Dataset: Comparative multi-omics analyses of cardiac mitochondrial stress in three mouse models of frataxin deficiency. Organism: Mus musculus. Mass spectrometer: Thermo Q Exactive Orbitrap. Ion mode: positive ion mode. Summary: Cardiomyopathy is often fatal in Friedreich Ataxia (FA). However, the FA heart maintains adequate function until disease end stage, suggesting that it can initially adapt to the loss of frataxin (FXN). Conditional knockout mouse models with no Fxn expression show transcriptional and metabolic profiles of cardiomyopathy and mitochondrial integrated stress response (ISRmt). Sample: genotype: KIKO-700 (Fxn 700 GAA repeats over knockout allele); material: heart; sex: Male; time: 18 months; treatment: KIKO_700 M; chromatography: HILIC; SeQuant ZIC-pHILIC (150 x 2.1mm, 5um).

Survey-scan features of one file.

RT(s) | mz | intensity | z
551 | 178.036 | 2.6e4 | -
553 | 157.061 | 2.0e5 | -
553 | 226.073 | 4.7e4 | -
553 | 135.056 | 4.3e4 | -
553 | 167.055 | 4.1e4 | -
553 | 198.168 | 3.8e4 | -
553 | 269.108 | 3.8e4 | -
553 | 552.215 | 3.7e4 | -
553 | 439.147 | 3.6e4 | -
553 | 324.077 | 3.6e4 | -
553 | 143.118 | 3.5e4 | -
553 | 348.071 | 3.1e4 | -
553 | 128.046 | 2.9e4 | -
553 | 167.093 | 2.8e4 | -
553 | 160.181 | 2.6e4 | -
553 | 123.040 | 2.4e4 | -
554 | 203.103 | 9.8e4 | -
554 | 417.151 | 6.6e4 | -
554 | 230.114 | 5.7e4 | -
554 | 453.123 | 3.7e4 | -
554 | 241.155 | 3.7e4 | -
554 | 153.102 | 3.3e4 | -
554 | 174.076 | 3.0e4 | -
554 | 145.134 | 2.9e4 | -
554 | 188.128 | 2.8e4 | -
554 | 141.103 | 2.7e4 | -
554 | 301.056 | 2.5e4 | -
555 | 180.160 | 8.7e4 | -
555 | 97.076 | 7.2e4 | -
555 | 302.095 | 7.1e4 | -
555 | 240.066 | 5.1e4 | -
555 | 172.120 | 4.6e4 | -
555 | 340.055 | 4.3e4 | -
555 | 181.020 | 4.1e4 | -
555 | 334.129 | 3.8e4 | -
555 | 150.092 | 3.6e4 | -
555 | 98.060 | 2.6e4 | -
555 | 140.046 | 2.6e4 | -
555 | 130.061 | 2.6e4 | -
555 | 103.131 | 2.5e4 | -
557 | 109.076 | 2.3e5 | -
557 | 197.090 | 1.4e5 | -
557 | 204.098 | 9.8e4 | -
557 | 103.087 | 7.0e4 | -
557 | 84.081 | 6.3e4 | -
557 | 318.073 | 4.8e4 | -
557 | 185.092 | 4.5e4 | -
557 | 172.170 | 4.2e4 | -
557 | 145.097 | 3.7e4 | -
557 | 205.127 | 3.6e4 | -
557 | 297.991 | 3.4e4 | -
557 | 201.027 | 3.3e4 | -
557 | 128.082 | 3.3e4 | -
557 | 75.055 | 3.1e4 | -
557 | 288.144 | 2.9e4 | -
557 | 181.097 | 2.8e4 | -
557 | 89.116 | 2.6e4 | -
557 | 173.129 | 2.6e4 | -
557 | 139.998 | 2.4e4 | -
558 | 147.077 | 9.8e4 | -
558 | 186.996 | 3.2e4 | -
558 | 138.049 | 3.1e4 | -
558 | 182.093 | 2.7e4 | -
558 | 260.044 | 2.7e4 | -
558 | 96.064 | 2.6e4 | -
558 | 163.087 | 2.4e4 | -
558 | 130.123 | 2.4e4 | -
558 | 150.113 | 2.4e4 | -
559 | 255.155 | 9.4e4 | -
559 | 192.087 | 5.2e4 | -
559 | 219.072 | 4.0e4 | -
559 | 171.077 | 3.6e4 | -
559 | 277.090 | 3.4e4 | -
559 | 156.139 | 3.1e4 | -
559 | 361.005 | 2.9e4 | -
559 | 204.995 | 2.6e4 | -
559 | 254.997 | 2.6e4 | -
559 | 199.108 | 2.6e4 | -
559 | 76.076 | 2.5e4 | -
560 | 379.995 | 3.4e4 | -
560 | 277.137 | 3.2e4 | -
560 | 193.144 | 2.6e4 | -
560 | 191.082 | 2.6e4 | -
560 | 307.100 | 2.6e4 | -
560 | 386.240 | 2.5e4 | -
560 | 286.943 | 2.4e4 | -
562 | 298.046 | 8.2e4 | -
563 | 203.015 | 1.0e5 | -
563 | 281.030 | 4.9e4 | -
563 | 279.001 | 4.9e4 | -
563 | 127.100 | 4.8e4 | -
563 | 297.007 | 3.8e4 | -
563 | 338.968 | 3.2e4 | -
563 | 165.066 | 3.0e4 | -
563 | 114.063 | 2.7e4 | -
563 | 304.050 | 2.5e4 | -
564 | 194.103 | 3.2e5 | 1
564 | 284.134 | 1.6e5 | -
564 | 206.028 | 1.4e5 | 1
564 | 174.113 | 1.2e5 | -
564 | 144.982 | 8.1e4 | -
564 | 117.066 | 7.9e4 | -
564 | 205.069 | 6.4e4 | -
564 | 282.069 | 6.0e4 | -
564 | 239.019 | 5.3e4 | -
564 | 100.039 | 4.5e4 | -
564 | 117.102 | 4.5e4 | -
564 | 122.547 | 4.2e4 | -
564 | 112.076 | 4.2e4 | -
564 | 302.974 | 3.0e4 | -
564 | 280.092 | 2.8e4 | -
564 | 320.028 | 2.8e4 | -
564 | 322.007 | 2.6e4 | -
564 | 183.033 | 2.5e4 | -
564 | 345.027 | 2.3e4 | -
566 | 258.110 | 2.0e5 | -
566 | 165.114 | 6.1e4 | -
566 | 114.062 | 3.0e4 | -
566 | 126.098 | 2.6e4 | -
567 | 127.050 | 8.7e4 | -
567 | 170.048 | 4.6e4 | -
567 | 281.055 | 3.8e4 | -
567 | 134.118 | 3.1e4 | -
567 | 207.098 | 2.6e4 | -
568 | 262.982 | 1.6e5 | -
568 | 247.004 | 1.2e5 | -
568 | 180.979 | 5.5e4 | -
568 | 329.007 | 4.9e4 | -
568 | 364.017 | 4.0e4 | -
568 | 344.985 | 3.9e4 | -
570 | 385.129 | 1.7e5 | 1
570 | 225.030 | 7.6e4 | -
570 | 133.105 | 3.3e4 | -
570 | 265.077 | 2.8e4 | -
570 | 238.987 | 2.7e4 | -
570 | 407.111 | 2.4e4 | -
571 | 128.954 | 2.0e5 | -
571 | 203.139 | 7.0e4 | -
571 | 198.043 | 5.2e4 | -
571 | 181.037 | 3.0e4 | -
571 | 224.980 | 2.6e4 | -
572 | 162.076 | 6.3e4 | -
572 | 177.087 | 4.5e4 | -
572 | 193.002 | 2.7e4 | -
572 | 96.056 | 2.5e4 | -
573 | 183.044 | 2.8e5 | -
573 | 227.008 | 7.7e4 | -
573 | 126.022 | 6.2e4 | -
573 | 179.995 | 4.1e4 | -
573 | 148.994 | 3.7e4 | -
573 | 209.052 | 2.5e4 | -
573 | 188.092 | 2.4e4 | -
573 | 144.928 | 2.4e4 | -
575 | 206.103 | 8.7e4 | -
575 | 146.093 | 2.6e4 | -
576 | 276.144 | 3.4e5 | 1
576 | 247.140 | 8.3e4 | -
576 | 164.136 | 3.8e4 | -
576 | 223.009 | 3.2e4 | -
576 | 304.008 | 2.8e4 | -
577 | 197.059 | 2.3e5 | -
577 | 234.077 | 2.2e5 | -
577 | 219.041 | 6.6e4 | -
577 | 188.035 | 6.0e4 | -
577 | 210.018 | 4.6e4 | -
577 | 253.148 | 4.3e4 | -
577 | 290.160 | 4.0e4 | -
577 | 146.981 | 3.5e4 | -
577 | 250.051 | 3.3e4 | -
577 | 207.124 | 2.8e4 | -
577 | 142.948 | 2.4e4 | -
577 | 393.299 | 2.4e4 | -
579 | 254.081 | 2.5e5 | -
579 | 168.077 | 1.6e5 | -
579 | 148.097 | 1.0e5 | -
579 | 151.097 | 9.9e4 | -
579 | 174.088 | 3.5e4 | -
579 | 227.061 | 3.4e4 | -
579 | 241.023 | 3.2e4 | -
579 | 164.092 | 2.8e4 | -
579 | 260.172 | 2.8e4 | -
579 | 237.054 | 2.6e4 | -
579 | 147.113 | 2.6e4 | -
579 | 263.074 | 2.5e4 | -
579 | 159.077 | 2.4e4 | -
580 | 808.148 | 1.3e5 | 1
580 | 276.063 | 5.7e4 | -
580 | 80.948 | 3.9e4 | -
580 | 288.144 | 3.5e4 | -
580 | 140.071 | 3.0e4 | -
581 | 264.133 | 6.6e4 | -
581 | 830.129 | 4.6e4 | -
583 | 210.097 | 1.3e5 | -
583 | 198.089 | 8.8e4 | -
583 | 263.061 | 7.0e4 | -
583 | 320.066 | 5.5e4 | -
583 | 149.060 | 5.0e4 | -
583 | 279.039 | 4.8e4 | -
583 | 824.112 | 4.3e4 | -
583 | 205.119 | 3.2e4 | -
583 | 83.063 | 2.9e4 | -
583 | 176.071 | 2.8e4 | -
583 | 420.333 | 2.6e4 | -
583 | 200.103 | 2.5e4 | -
584 | 276.192 | 3.2e5 | 1
584 | 230.140 | 9.7e4 | -
584 | 372.084 | 8.5e4 | -
584 | 157.134 | 5.0e4 | -
584 | 171.138 | 4.9e4 | -
584 | 187.108 | 4.8e4 | -
584 | 684.204 | 4.5e4 | -
584 | 168.066 | 4.1e4 | -
584 | 186.034 | 3.9e4 | -
584 | 113.035 | 3.2e4 | -
584 | 294.228 | 2.9e4 | -
584 | 218.154 | 2.4e4 | -
585 | 176.041 | 3.1e5 | -
585 | 356.079 | 1.5e5 | -
585 | 293.054 | 1.2e5 | -
585 | 362.083 | 7.1e4 | -
585 | 340.101 | 7.0e4 | -
585 | 166.098 | 5.9e4 | -
585 | 195.123 | 5.9e4 | -
585 | 158.081 | 5.2e4 | -
585 | 312.048 | 4.4e4 | -
586 | 411.162 | 2.5e5 | -
586 | 307.110 | 2.2e5 | -
586 | 296.066 | 1.4e5 | -
586 | 72.055 | 1.4e5 | -
586 | 87.079 | 1.3e5 | -
586 | 537.196 | 7.8e4 | -
586 | 221.019 | 6.9e4 | -
586 | 241.228 | 6.6e4 | -
586 | 190.050 | 5.4e4 | -
586 | 207.082 | 4.8e4 | -
588 | 542.232 | 3.5e5 | -
588 | 547.269 | 3.0e5 | -
588 | 515.214 | 1.4e5 | -
588 | 416.185 | 1.3e5 | -
588 | 673.302 | 1.3e5 | -
588 | 361.115 | 1.1e5 | -
588 | 438.180 | 9.3e4 | -
588 | 179.064 | 8.0e4 | -
588 | 373.322 | 5.9e4 | -
588 | 164.071 | 5.9e4 | -
589 | 563.233 | 1.8e5 | -
589 | 392.288 | 1.0e5 | -
590 | 184.073 | 2.3e5 | -
590 | 547.252 | 1.5e5 | 1
590 | 679.340 | 1.4e5 | -
590 | 782.388 | 1.3e5 | -
590 | 810.407 | 1.1e5 | -
590 | 256.095 | 4.0e4 | -
591 | 286.132 | 1.1e5 | -
591 | 544.260 | 5.6e4 | -
591 | 675.329 | 4.6e4 | -
592 | 372.319 | 3.3e5 | -
592 | 230.045 | 2.6e5 | -
592 | 214.067 | 1.5e5 | -
592 | 432.162 | 1.5e5 | -
592 | 721.890 | 1.2e5 | -
594 | 985.030 | 1.6e5 | -
594 | 578.417 | 1.5e5 | 1
594 | 259.107 | 9.7e4 | -
594 | 588.110 | 7.2e4 | -
595 | 170.033 | 2.4e5 | -
595 | 395.219 | 1.8e5 | -
595 | 798.915 | 1.0e5 | -
595 | 212.034 | 5.5e4 | -
595 | 564.235 | 4.9e4 | -
596 | 132.446 | 3.3e5 | -
596 | 984.531 | 3.1e5 | -
596 | 137.071 | 1.8e5 | -
596 | 87.055 | 8.2e4 | -
596 | 304.175 | 7.2e4 | -
596 | 80.050 | 6.1e4 | -
596 | 84.058 | 4.3e4 | -
597 | 255.094 | 3.1e5 | -
597 | 230.079 | 1.1e5 | -
599 | 263.128 | 2.7e5 | -
599 | 128.071 | 1.4e5 | -
600 | 155.062 | 2.1e5 | -
600 | 237.083 | 1.3e5 | -
601 | 263.169 | 1.6e5 | -
601 | 929.484 | 7.3e4 | -
602 | 245.136 | 2.6e5 | -
602 | 787.926 | 2.5e5 | -
602 | 863.949 | 2.0e5 | 2
602 | 732.879 | 1.5e5 | -
602 | 177.075 | 1.4e5 | -
602 | 722.390 | 6.3e4 | -
603 | 984.029 | 3.3e5 | -
603 | 179.064 | 1.3e5 | -
603 | 417.201 | 1.3e5 | -
605 | 128.046 | 2.1e5 | -
605 | 798.414 | 2.0e5 | -
605 | 208.075 | 1.2e5 | -
605 | 231.094 | 1.1e5 | -
605 | 89.071 | 4.3e4 | -
606 | 139.018 | 1.6e5 | -
606 | 201.117 | 1.5e5 | -
606 | 128.143 | 1.2e5 | -
606 | 325.154 | 1.1e5 | -
606 | 86.071 | 1.1e5 | -
606 | 161.071 | 7.0e4 | -
607 | 809.407 | 3.5e5 | -
607 | 132.050 | 2.5e5 | -
607 | 623.305 | 1.7e5 | -
607 | 141.066 | 9.0e4 | -
608 | 184.090 | 3.1e5 | -
608 | 127.032 | 2.1e5 | -
608 | 363.161 | 1.3e5 | -
608 | 492.235 | 9.4e4 | -
608 | 548.271 | 4.0e4 | -
608 | 300.098 | 3.7e4 | -
609 | 132.095 | 2.5e5 | -
609 | 166.052 | 1.4e5 | -
609 | 645.286 | 1.1e5 | -
609 | 307.110 | 1.1e5 | -
609 | 514.217 | 1.0e5 | -
609 | 188.102 | 9.4e4 | -
609 | 776.355 | 8.0e4 | -
611 | 132.038 | 1.5e5 | -
611 | 91.052 | 1.1e5 | -
611 | 126.103 | 1.1e5 | -
611 | 114.059 | 8.3e4 | -
611 | 456.163 | 7.2e4 | -
611 | 640.266 | 4.3e4 | -
612 | 287.146 | 2.3e5 | 1
612 | 146.118 | 9.6e4 | -
612 | 457.169 | 9.4e4 | -
612 | 169.080 | 9.0e4 | -
612 | 405.129 | 8.9e4 | -
612 | 203.223 | 8.4e4 | -
612 | 167.082 | 7.1e4 | -
612 | 152.082 | 7.1e4 | -
612 | 247.129 | 6.8e4 | -
612 | 441.185 | 6.4e4 | -
612 | 241.155 | 3.6e4 | -
613 | 400.109 | 2.5e5 | -
613 | 200.041 | 2.2e5 | -
613 | 176.041 | 1.5e5 | -
613 | 213.072 | 1.3e5 | -
613 | 481.167 | 1.2e5 | -
613 | 272.018 | 9.0e4 | -
613 | 258.076 | 7.8e4 | -
613 | 531.180 | 7.0e4 | -
613 | 186.034 | 6.4e4 | -
613 | 142.123 | 6.2e4 | -
613 | 374.053 | 6.2e4 | -
613 | 309.069 | 6.1e4 | -
613 | 147.055 | 5.6e4 | -
613 | 136.039 | 4.5e4 | -
614 | 291.022 | 3.4e5 | -
614 | 173.021 | 2.1e5 | -
614 | 215.223 | 1.7e5 | -
614 | 234.077 | 1.3e5 | -
614 | 168.077 | 1.3e5 | -
614 | 230.027 | 1.2e5 | -
614 | 336.106 | 1.1e5 | -
614 | 180.045 | 1.1e5 | -
614 | 156.084 | 1.1e5 | -
614 | 98.984 | 1.1e5 | -
614 | 126.066 | 9.9e4 | -
614 | 115.095 | 6.3e4 | -
614 | 180.087 | 6.2e4 | -
614 | 227.061 | 5.3e4 | -
614 | 168.033 | 5.2e4 | -
614 | 111.092 | 4.6e4 | -
615 | 140.011 | 3.0e5 | -
615 | 146.165 | 2.2e5 | -
615 | 356.078 | 1.8e5 | -
615 | 227.125 | 1.5e5 | -
615 | 125.107 | 1.0e5 | -
615 | 72.081 | 7.8e4 | -
615 | 228.054 | 7.1e4 | -
615 | 252.144 | 5.9e4 | -
615 | 203.114 | 5.8e4 | -
615 | 358.197 | 5.3e4 | -
615 | 190.050 | 4.1e4 | -
615 | 348.071 | 4.0e4 | -
615 | 104.992 | 3.3e4 | -
617 | 169.986 | 2.6e5 | -
617 | 246.182 | 2.3e5 | -
617 | 153.033 | 1.1e5 | -
617 | 337.100 | 1.0e5 | -
617 | 103.087 | 6.2e4 | -
617 | 109.076 | 6.0e4 | -
617 | 117.066 | 5.7e4 | -
617 | 100.112 | 5.7e4 | -
617 | 178.123 | 3.9e4 | -
618 | 465.100 | 2.4e5 | -
618 | 157.074 | 2.1e5 | -
618 | 249.111 | 1.1e5 | -
618 | 108.011 | 9.9e4 | -
618 | 139.123 | 8.4e4 | -
618 | 507.122 | 7.7e4 | -
618 | 487.067 | 7.7e4 | -
618 | 144.982 | 6.8e4 | -
618 | 183.062 | 6.5e4 | -
